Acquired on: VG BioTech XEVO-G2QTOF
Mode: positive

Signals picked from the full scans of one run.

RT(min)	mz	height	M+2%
0.04	118.944	4.2e2	-
0.08	159.963	3.7e2	24
0.08	143.958	3.5e2	-
0.11	159.966	3.9e2	-
0.12	135.948	5.9e2	-
0.12	143.959	3.8e2	-
0.15	182.985	4.8e2	-
0.18	118.941	4.0e2	-
0.21	182.987	3.6e2	-
0.23	117.936	3.8e2	-
0.24	113.964	5.8e2	-
0.27	145.931	3.4e2	-
0.28	118.944	4.9e2	-
0.29	159.968	3.3e2	-
0.34	182.986	4.4e2	-
0.36	143.956	3.4e2	-
0.37	159.967	3.3e2	-
0.39	143.959	3.6e2	-
0.39	145.929	3.3e2	-
0.40	118.941	3.4e2	-
0.42	113.962	4.0e2	-
0.44	145.930	4.5e2	-
0.45	143.957	3.9e2	-
0.46	143.960	4.1e2	-
0.47	118.943	3.8e2	-
0.48	113.963	4.5e2	-
0.49	163.940	5.6e2	-
0.49	143.960	3.5e2	-
0.50	182.984	6.4e2	-
0.58	117.935	4.0e2	-
0.59	118.942	3.9e2	-
0.59	159.968	3.6e2	-
0.65	143.960	3.3e2	-
0.65	182.986	4.6e2	-
0.67	186.956	9.4e2	-
0.67	135.946	7.7e2	-
0.68	128.950	6.7e2	-
0.69	163.941	4.7e2	-
0.71	94.046	7.7e2	-
0.71	231.915	4.0e2	-
0.71	255.940	3.3e2	-
0.72	106.999	3.7e2	-
0.72	383.927	9.5e2	-
0.72	415.866	3.6e2	-
0.72	243.007	3.3e2	-
0.72	272.945	6.2e2	-
0.73	524.894	5.6e2	-
0.73	298.945	4.9e2	-
0.73	94.546	3.5e2	-
0.73	160.991	5.6e2	-
0.73	611.896	3.9e2	-
0.73	450.918	3.4e2	-
0.73	220.979	6.8e2	-
0.73	265.015	6.5e2	-
0.73	297.948	3.9e2	-
0.73	585.893	3.8e2	-
0.73	309.977	3.4e2	-
0.73	271.947	7.9e2	-
0.73	106.004	6.2e2	-
0.73	469.910	5.0e2	-
0.73	500.904	4.1e2	-
0.73	871.832	3.6e2	-
0.74	354.935	9.1e2	-
0.74	288.957	8.4e2	-
0.74	298.936	5.0e2	-
0.74	337.970	4.1e2	-
0.74	726.866	3.4e2	-
0.74	584.896	9.0e2	-
0.74	614.886	5.0e2	-
0.74	83.038	4.1e2	-
0.74	423.954	4.0e2	-
0.74	870.345	3.4e2	-
0.74	867.847	3.4e2	-
0.74	582.895	9.1e2	-
0.74	82.014	8.8e2	-
0.74	243.001	8.6e2	-
0.74	157.015	6.8e2	-
0.74	356.935	5.9e2	-
0.74	158.013	4.9e2	-
0.74	186.959	4.8e2	-
0.74	315.957	4.2e2	-
0.74	100.024	4.1e2	-
0.74	425.957	3.4e2	-
0.74	241.954	3.4e2	-
0.74	527.905	7.7e2	-
0.74	497.912	7.2e2	-
0.74	470.912	6.7e2	-
0.74	755.858	4.8e2	-
0.74	160.995	4.0e2	-
0.74	812.851	3.5e2	-
0.75	74.032	3.8e2	-
0.75	452.897	7.6e2	-
0.75	297.943	6.9e2	-
0.75	107.001	6.7e2	-
0.75	584.881	5.8e2	-
0.75	356.928	5.8e2	-
0.75	585.887	5.5e2	-
0.75	469.916	4.1e2	-
0.75	355.939	3.7e2	-
0.75	228.968	8.1e2	-
0.75	451.902	7.7e2	-
0.75	527.899	6.8e2	-
0.75	243.997	6.8e2	-
0.75	298.942	6.0e2	-
0.75	869.845	5.0e2	-
0.75	698.879	4.6e2	-
0.75	415.874	3.9e2	-
0.75	583.400	3.7e2	-
0.75	699.873	3.5e2	-
0.75	413.925	6.3e2	-
0.75	754.863	6.1e2	-
0.75	263.931	4.1e2	-
0.75	87.994	9.8e2	-
0.75	610.887	9.0e2	-
0.75	227.986	6.9e2	-
0.75	755.867	6.0e2	-
0.75	453.903	5.6e2	-
0.75	614.891	5.5e2	-
0.75	585.902	4.7e2	-
0.75	240.950	4.5e2	-
0.75	726.875	4.1e2	-
0.75	316.948	3.6e2	-
0.75	468.923	3.5e2	-
0.75	414.873	3.4e2	-
0.75	841.832	3.2e2	-
0.76	643.884	9.5e2	-
0.76	66.019	6.1e2	-
0.76	644.870	4.4e2	-
0.76	387.931	3.3e2	-
0.76	219.985	9.7e2	-
0.76	498.908	9.5e2	-
0.76	583.898	7.7e2	-
0.76	242.997	3.5e2	-
0.76	186.958	3.5e2	-
0.76	160.995	3.3e2	-
0.76	158.010	5.3e2	-
0.76	756.861	4.3e2	-
0.76	242.951	3.8e2	-
0.76	528.897	4.8e2	-
0.76	697.870	4.0e2	67
0.76	314.951	6.5e2	-
0.76	470.905	4.4e2	-
0.76	315.956	3.6e2	-
0.77	643.871	8.7e2	-
0.77	468.909	5.5e2	-
0.77	316.952	4.2e2	-
0.77	753.862	3.4e2	-
0.77	643.903	3.3e2	-
0.77	413.871	7.6e2	-
0.77	243.001	5.4e2	-
0.77	271.950	7.6e2	-
0.77	868.844	4.4e2	-
0.77	611.884	3.7e2	-
0.77	612.899	4.3e2	-
0.77	356.939	5.8e2	-
0.78	227.990	3.3e2	-
0.78	644.870	3.2e2	-
0.78	203.969	5.5e2	-
0.78	146.165	4.0e2	-
0.79	219.982	3.3e2	-
0.79	323.864	7.3e2	-
0.79	522.813	4.8e2	-
0.79	436.853	4.1e2	-
0.79	324.863	9.4e2	-
0.79	604.762	5.5e2	-
0.79	266.925	4.0e2	-
0.79	522.797	3.7e2	-
0.80	602.774	7.7e2	-
0.80	686.733	4.3e2	-
0.80	604.782	4.1e2	-
0.80	491.802	3.6e2	-
0.80	688.735	3.3e2	-
0.80	492.786	4.6e2	-
0.80	406.844	4.0e2	-
0.80	574.753	9.8e2	-
0.80	492.794	4.0e2	-
0.80	908.588	3.9e2	-
0.80	826.621	3.4e2	-
0.80	406.826	9.8e2	20
0.80	908.607	4.3e2	-
0.80	824.637	3.7e2	-
0.80	1162.481	3.6e2	-
0.80	740.675	8.2e2	-
0.80	910.590	6.7e2	-
0.81	1104.490	4.1e2	-
0.81	574.741	5.1e2	-
0.81	979.549	4.4e2	-
0.81	656.690	4.0e2	-
0.81	742.683	5.7e2	-
0.81	1063.507	4.4e2	38
0.81	461.775	4.3e2	-
0.81	1021.522	4.2e2	-
0.81	992.566	3.5e2	-
0.81	922.569	4.9e2	-
0.81	1302.359	4.3e2	-
0.81	630.688	3.7e2	-
0.81	1007.511	3.4e2	-
0.81	1130.456	7.9e2	-
0.81	879.571	4.7e2	-
0.81	1298.378	4.7e2	-
